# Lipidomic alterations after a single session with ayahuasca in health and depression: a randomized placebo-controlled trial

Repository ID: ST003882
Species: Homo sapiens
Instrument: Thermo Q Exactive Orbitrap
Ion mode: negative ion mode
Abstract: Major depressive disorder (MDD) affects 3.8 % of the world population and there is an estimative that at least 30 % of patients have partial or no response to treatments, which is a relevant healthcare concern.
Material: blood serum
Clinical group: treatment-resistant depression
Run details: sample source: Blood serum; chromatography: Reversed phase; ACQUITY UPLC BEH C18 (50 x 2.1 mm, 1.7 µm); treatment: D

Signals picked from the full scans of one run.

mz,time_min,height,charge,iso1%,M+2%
289.166,12.83,3.2e5,-,-,-
351.158,12.83,2.9e5,-,-,-
492.245,12.83,2.7e5,-,-,-
385.223,12.83,2.5e5,-,-,-
287.994,12.83,2.4e5,-,-,-
283.118,12.83,2.4e5,-,-,-
159.979,12.83,1.9e5,-,-,-
427.174,12.83,1.9e5,-,-,-
451.211,12.85,5.3e5,-,-,-
293.080,12.85,3.1e5,-,-,-
295.131,12.85,3.1e5,-,-,-
245.176,12.85,2.0e5,-,-,-
118.918,12.86,2.0e5,-,-,-
351.121,12.87,3.9e5,-,-,-
279.100,12.87,3.6e5,-,-,-
511.330,12.87,3.5e5,-,-,-
421.164,12.87,2.5e5,-,-,-
449.195,12.87,2.4e5,-,-,-
395.166,12.87,2.3e5,-,-,-
156.981,12.87,2.1e5,-,-,-
194.082,12.88,3.6e5,-,-,-
325.142,12.88,3.3e5,-,-,-
343.212,12.88,2.4e5,-,-,-
357.155,12.88,2.1e5,-,-,-
203.983,12.88,2.1e5,-,-,-
307.095,12.89,3.9e5,-,-,-
395.184,12.89,3.5e5,-,-,-
391.153,12.89,2.3e5,-,-,-
111.045,12.89,2.0e5,-,-,-
515.300,12.91,5.9e5,-,-,-
339.158,12.91,3.6e5,-,-,-
325.106,12.91,2.7e5,-,-,-
453.208,12.91,1.9e5,-,-,-
349.142,12.92,4.2e5,-,-,-
206.975,12.92,4.1e5,-,-,-
411.179,12.92,3.9e5,-,-,-
321.111,12.92,3.4e5,-,-,-
438.198,12.92,2.9e5,-,-,-
495.442,12.92,2.6e5,-,-,-
328.168,12.92,2.4e5,-,-,-
413.195,12.92,2.4e5,-,-,-
179.955,12.92,2.2e5,-,-,-
341.223,12.92,2.1e5,-,-,-
381.168,12.93,3.5e5,-,-,-
255.088,12.93,3.0e5,-,-,-
323.127,12.93,2.7e5,-,-,-
355.112,12.93,2.7e5,-,-,-
257.176,12.93,2.6e5,-,-,-
407.148,12.93,2.4e5,-,-,-
434.203,12.93,2.3e5,-,-,-
198.114,12.93,2.2e5,-,-,-
297.135,12.93,2.2e5,-,-,-
774.544,12.93,2.0e5,-,-,-
473.238,12.93,2.0e5,-,-,-
419.229,12.94,2.9e5,-,-,-
377.173,12.94,2.3e5,-,-,-
283.119,12.94,1.9e5,-,-,-
415.174,12.94,1.8e5,-,-,-
549.525,12.94,1.7e5,-,-,-
173.886,12.95,4.2e5,-,-,-
381.205,12.95,2.6e5,-,-,-
411.163,12.95,2.2e5,-,-,-
335.236,12.95,2.1e5,-,-,-
380.157,12.95,1.9e5,-,-,-
309.111,12.96,3.8e5,-,-,-
155.911,12.96,3.2e5,-,-,-
144.870,12.96,3.0e5,-,-,-
425.327,12.96,2.6e5,-,-,-
363.122,12.96,2.4e5,-,-,-
200.905,12.96,2.4e5,-,-,-
439.210,12.96,2.2e5,-,-,-
420.187,12.96,2.0e5,-,-,-
286.969,12.96,2.0e5,-,-,-
247.119,12.96,1.9e5,-,-,-
363.158,12.96,1.8e5,-,-,-
287.223,12.96,1.7e5,-,-,-
427.174,12.98,2.4e5,-,-,-
139.076,12.98,1.9e5,-,-,-
335.127,12.99,3.9e5,-,-,-
382.130,12.99,2.0e5,-,-,-
206.994,12.99,1.9e5,-,-,-
134.895,13.00,4.7e5,-,-,-
396.146,13.00,4.6e5,-,-,-
437.195,13.00,4.0e5,-,-,-
295.095,13.00,3.8e5,-,-,-
381.132,13.00,2.8e5,-,-,-
319.176,13.00,2.3e5,-,-,-
343.212,13.00,2.2e5,-,-,-
255.160,13.00,2.2e5,-,-,-
395.148,13.00,1.9e5,-,-,-
127.040,13.01,2.7e5,-,-,-
525.247,13.01,2.5e5,-,-,-
465.226,13.01,2.3e5,-,-,-
182.950,13.01,2.2e5,-,-,-
222.952,13.02,4.4e5,-,-,-
211.953,13.02,4.4e5,-,-,-
146.867,13.02,2.6e5,-,-,-
269.103,13.02,2.3e5,-,-,-
373.223,13.02,1.7e5,-,-,-
293.116,13.02,1.7e5,-,-,-
593.277,13.04,3.3e5,-,-,-
323.021,13.04,3.1e5,-,-,-
425.195,13.04,2.9e5,-,-,-
287.187,13.04,2.1e5,-,-,-
751.569,13.04,2.0e5,-,-,-
375.239,13.04,1.8e5,-,-,-
157.908,13.05,2.7e5,-,-,-
588.305,13.05,2.1e5,-,-,-
479.242,13.05,2.1e5,-,-,-
329.197,13.05,2.1e5,-,-,-
247.118,13.05,2.0e5,-,-,-
188.035,13.06,5.6e5,-,-,-
170.911,13.06,5.3e5,-,-,-
541.323,13.06,4.5e5,-,-,-
519.149,13.06,4.1e5,-,-,-
369.128,13.06,4.0e5,-,-,-
517.301,13.06,2.3e5,-,-,-
175.001,13.06,2.2e5,-,-,-
317.124,13.06,2.1e5,-,-,-
363.158,13.06,1.9e5,-,-,-
484.312,13.07,5.2e5,-,-,-
243.087,13.07,3.9e5,-,-,-
389.218,13.07,3.2e5,-,-,-
159.103,13.07,2.9e5,-,-,-
217.013,13.07,2.7e5,-,-,-
516.301,13.07,2.6e5,-,-,-
184.098,13.07,2.3e5,-,-,-
197.082,13.07,2.1e5,-,-,-
200.174,13.07,1.9e5,-,-,-
618.298,13.08,5.4e5,1,45,-
489.248,13.08,3.8e5,-,-,-
774.544,13.08,3.4e5,-,-,-
433.244,13.08,2.3e5,-,-,-
229.072,13.08,2.1e5,-,-,-
419.228,13.08,1.9e5,-,-,-
208.015,13.08,1.8e5,-,-,-
592.281,13.09,3.0e5,-,-,-
156.981,13.09,2.4e5,-,-,-
130.992,13.11,5.5e5,-,-,-
491.246,13.11,2.8e5,-,-,-
486.309,13.11,2.7e5,-,-,-
229.181,13.11,2.5e5,-,-,-
470.279,13.13,5.4e5,-,-,-
217.013,13.13,3.7e5,-,-,-
519.240,13.13,2.6e5,-,-,-
250.917,13.13,2.4e5,-,-,-
261.098,13.13,2.4e5,-,-,-
496.926,13.13,2.3e5,-,-,-
135.045,13.13,2.2e5,-,-,-
275.114,13.13,2.1e5,-,-,-
173.004,13.14,4.2e5,-,-,-
380.033,13.14,4.1e5,-,-,-
187.061,13.14,3.3e5,-,-,-
338.937,13.14,3.2e5,-,-,-
475.255,13.14,2.4e5,-,-,-
269.140,13.14,2.4e5,-,-,-
406.288,13.14,2.1e5,-,-,-
287.186,13.14,2.1e5,-,-,-
291.145,13.14,2.0e5,-,-,-
269.103,13.14,2.0e5,-,-,-
253.107,13.14,1.9e5,-,-,-
417.249,13.14,1.8e5,-,-,-
325.201,13.14,1.8e5,-,-,-
197.930,13.15,5.5e5,-,-,-
204.994,13.15,4.6e5,-,-,-
225.995,13.15,3.3e5,-,-,-
145.087,13.15,2.8e5,-,-,-
338.240,13.15,2.0e5,-,-,-
289.129,13.17,5.1e5,-,-,-
359.939,13.17,4.8e5,-,-,-
125.043,13.17,3.9e5,-,-,-
361.042,13.17,2.5e5,-,-,-
423.261,13.17,2.1e5,-,-,-
397.332,13.17,2.0e5,-,-,-
616.326,13.18,2.9e5,-,-,-
327.145,13.18,2.5e5,-,-,-
459.260,13.18,2.4e5,-,-,-
503.286,13.18,2.3e5,-,-,-
669.296,13.19,3.1e5,-,-,-
307.998,13.19,2.9e5,-,-,-
523.946,13.19,2.9e5,-,-,-
141.012,13.20,4.8e5,-,-,-
357.968,13.20,3.2e5,-,-,-
241.070,13.20,3.1e5,-,-,-
149.009,13.20,2.6e5,-,-,-
479.323,13.20,2.5e5,-,-,-
317.124,13.20,2.4e5,-,-,-
550.921,13.20,2.3e5,-,-,-
141.053,13.20,2.0e5,-,-,-
216.991,13.21,5.8e5,-,-,-
615.324,13.21,5.2e5,-,-,-
414.923,13.21,4.2e5,-,-,-
332.920,13.21,4.2e5,-,-,-
441.942,13.21,3.8e5,-,-,-
364.978,13.21,3.6e5,-,-,-
591.318,13.21,3.3e5,-,-,-
334.917,13.21,3.1e5,-,-,-
449.098,13.21,2.6e5,-,-,-
213.113,13.21,2.6e5,-,-,-
431.030,13.21,2.6e5,-,-,-
244.044,13.21,2.4e5,-,-,-
473.276,13.21,2.0e5,-,-,-
440.965,13.23,5.6e5,-,-,-
390.001,13.23,4.5e5,-,-,-
742.539,13.23,4.3e5,1,49,-
444.985,13.23,3.5e5,-,-,-
277.936,13.23,3.1e5,-,-,-
365.956,13.23,3.0e5,-,-,-
443.046,13.23,2.9e5,-,-,-
141.061,13.23,2.7e5,-,-,-
314.928,13.23,2.6e5,-,-,-
207.066,13.23,2.3e5,-,-,-
539.345,13.24,5.2e5,-,-,-
141.011,13.24,5.0e5,-,-,-
306.026,13.24,4.4e5,-,-,-
225.038,13.24,3.6e5,-,-,-
551.032,13.24,2.7e5,-,-,-
203.009,13.24,2.5e5,-,-,-
937.897,13.24,2.3e5,-,-,-
522.968,13.24,2.1e5,-,-,-
498.924,13.24,1.8e5,-,-,-
200.973,13.24,1.7e5,-,-,-
493.339,13.25,5.2e5,-,-,-
224.023,13.25,4.0e5,-,-,-
602.974,13.25,3.8e5,-,-,-
483.002,13.25,3.6e5,-,-,-
551.344,13.25,2.6e5,-,-,-
194.989,13.25,2.5e5,-,-,-
487.291,13.25,2.0e5,-,-,-
417.250,13.25,1.6e5,-,-,-
220.981,13.26,2.9e5,-,-,-
547.311,13.26,2.6e5,-,-,-
543.284,13.27,3.3e5,-,-,-
547.990,13.27,3.2e5,-,-,-
416.920,13.27,2.9e5,-,-,-
315.040,13.27,2.2e5,-,-,-
144.111,13.27,2.2e5,-,-,-
385.043,13.27,2.2e5,-,-,-
206.995,13.27,2.0e5,-,-,-
247.119,13.27,2.0e5,-,-,-
445.258,13.27,1.9e5,-,-,-
373.010,13.28,5.0e5,-,-,-
198.976,13.28,4.8e5,-,-,-
208.935,13.28,3.6e5,-,-,-
286.003,13.28,3.6e5,-,-,-
250.982,13.28,2.8e5,-,-,-
231.124,13.28,2.6e5,-,-,-
122.061,13.28,2.0e5,-,-,-
239.054,13.29,5.3e5,-,-,-
254.961,13.29,5.1e5,-,-,-
318.995,13.29,4.9e5,-,-,-
287.045,13.29,4.7e5,-,-,-
342.949,13.29,4.7e5,-,-,-
492.961,13.29,3.9e5,-,-,-
389.076,13.29,3.6e5,-,-,-
199.061,13.29,3.4e5,-,-,-
127.997,13.29,2.7e5,-,-,-
150.002,13.29,2.4e5,-,-,-
328.885,13.29,2.4e5,-,-,-
709.021,13.29,2.4e5,-,-,-
623.975,13.29,2.2e5,-,-,-
300.081,13.31,5.6e5,-,-,-
232.924,13.31,5.3e5,-,-,-
541.973,13.31,5.2e5,-,-,-
258.984,13.31,4.2e5,-,-,-
209.004,13.31,4.1e5,-,-,-
385.002,13.31,3.6e5,-,-,-
358.946,13.31,3.0e5,-,-,-
125.061,13.31,2.9e5,-,-,-
319.034,13.31,2.8e5,-,-,-
367.029,13.31,2.6e5,-,-,-
283.155,13.31,2.6e5,-,-,-
241.057,13.31,2.2e5,-,-,-
359.084,13.31,2.0e5,-,-,-
260.946,13.31,1.9e5,-,-,-
422.991,13.31,1.9e5,-,-,-
613.002,13.32,3.6e5,-,-,-
376.954,13.32,3.4e5,-,-,-
418.968,13.32,2.9e5,-,-,-
523.331,13.32,2.8e5,-,-,-
459.260,13.32,2.3e5,-,-,-
443.045,13.32,2.1e5,-,-,-
471.260,13.32,2.0e5,-,-,-
596.957,13.33,5.2e5,-,-,-
309.032,13.33,5.0e5,-,-,-
274.972,13.33,4.5e5,-,-,-
169.051,13.33,3.9e5,-,-,-
670.574,13.33,3.8e5,-,-,-
519.031,13.33,3.6e5,-,-,-
396.931,13.33,2.9e5,-,-,-
560.988,13.33,2.9e5,-,-,-
506.955,13.33,2.8e5,-,-,-
305.161,13.33,2.8e5,-,-,-
427.234,13.33,2.7e5,-,-,-
423.179,13.33,2.5e5,-,-,-
424.952,13.34,3.7e5,-,-,-
580.969,13.34,3.4e5,-,-,-
205.962,13.34,3.1e5,-,-,-
303.040,13.34,2.8e5,-,-,-
237.993,13.35,5.8e5,-,-,-
416.974,13.35,4.2e5,-,-,-
470.279,13.35,3.8e5,-,-,-
516.934,13.35,2.6e5,-,-,-
375.202,13.35,2.6e5,-,-,-
674.922,13.35,2.3e5,-,-,-
199.134,13.35,1.9e5,-,-,-
529.038,13.35,1.9e5,-,-,-
688.988,13.37,4.2e5,-,-,-
366.033,13.37,3.6e5,-,-,-
340.988,13.37,2.2e5,-,-,-
220.981,13.37,2.0e5,-,-,-
178.943,13.38,5.3e5,-,-,-
558.988,13.38,4.8e5,-,-,-
213.077,13.38,3.7e5,-,-,-
129.976,13.38,3.4e5,-,-,-
509.005,13.38,3.3e5,-,-,-
418.935,13.38,2.1e5,-,-,-
172.142,13.38,2.1e5,-,-,-
437.027,13.38,2.0e5,-,-,-
238.989,13.39,5.3e5,-,-,-
141.023,13.39,4.5e5,-,-,-
750.910,13.39,3.9e5,-,-,-
188.972,13.39,3.8e5,-,-,-
678.959,13.39,3.7e5,-,-,-
301.078,13.39,3.3e5,-,-,-
196.951,13.39,2.7e5,-,-,-
401.181,13.39,2.3e5,-,-,-
508.937,13.39,2.2e5,-,-,-
213.016,13.39,2.1e5,-,-,-
386.983,13.39,2.0e5,-,-,-
592.921,13.39,1.9e5,-,-,-
434.981,13.39,1.8e5,-,-,-
206.980,13.40,3.9e5,-,-,-
383.014,13.40,3.3e5,-,-,-
640.980,13.40,3.2e5,-,-,-
379.154,13.40,2.5e5,-,-,-
173.118,13.40,2.3e5,-,-,-
433.019,13.40,2.2e5,-,-,-
314.980,13.41,5.9e5,-,-,-
178.978,13.41,5.5e5,-,-,-
428.915,13.41,5.2e5,-,-,-
336.966,13.41,4.5e5,-,-,-
376.987,13.41,3.7e5,-,-,-
657.957,13.41,3.5e5,-,-,-
832.912,13.41,3.2e5,-,-,-
256.946,13.41,3.1e5,-,-,-
183.033,13.41,3.0e5,-,-,-
541.003,13.41,2.7e5,-,-,-
395.982,13.41,2.6e5,-,-,-
452.940,13.41,2.2e5,-,-,-
610.995,13.43,5.2e5,-,-,-
434.948,13.43,4.2e5,-,-,-
814.943,13.43,3.8e5,-,-,-
510.918,13.43,3.8e5,-,-,-
351.016,13.43,3.3e5,-,-,-
738.959,13.43,3.1e5,-,-,-
785.007,13.43,3.0e5,-,-,-
286.003,13.43,2.8e5,-,-,-
534.986,13.43,2.7e5,-,-,-
754.936,13.44,5.8e5,-,-,-
682.971,13.44,4.9e5,-,-,-
590.938,13.44,4.2e5,-,-,-
830.920,13.44,3.8e5,-,-,-
361.989,13.44,3.4e5,-,-,-
819.595,13.44,3.4e5,-,-,-
363.008,13.44,3.3e5,-,-,-
462.969,13.44,3.1e5,-,-,-
443.982,13.44,2.2e5,-,-,-
227.165,13.44,2.1e5,-,-,-
732.946,13.45,4.2e5,-,-,-
748.920,13.45,4.1e5,-,-,-
542.991,13.45,3.8e5,-,-,-
617.958,13.45,3.1e5,-,-,-
270.975,13.45,2.8e5,-,-,-
467.205,13.45,2.6e5,-,-,-
188.005,13.45,2.5e5,-,-,-
494.224,13.45,2.4e5,-,-,-
503.025,13.45,2.2e5,-,-,-
586.904,13.45,2.1e5,-,-,-
554.972,13.46,5.5e5,-,-,-
756.996,13.46,5.2e5,-,-,-
854.976,13.46,4.8e5,-,-,-
157.035,13.46,3.7e5,-,-,-
189.007,13.46,2.9e5,-,-,-
276.931,13.46,2.9e5,-,-,-
860.993,13.46,2.4e5,-,-,-
461.006,13.46,2.2e5,-,-,-
382.982,13.46,2.1e5,-,-,-
515.300,13.46,2.0e5,-,-,-
285.033,13.46,2.0e5,-,-,-
450.198,13.46,2.0e5,-,-,-
255.949,13.46,1.9e5,-,-,-
148.970,13.46,1.6e5,-,-,-
552.970,13.47,4.5e5,-,-,-
204.026,13.47,4.4e5,-,-,-
773.977,13.47,3.3e5,-,-,-
618.977,13.47,3.2e5,-,-,-
502.988,13.47,3.0e5,-,-,-
572.942,13.47,2.2e5,-,-,-
508.239,13.47,2.1e5,-,-,-
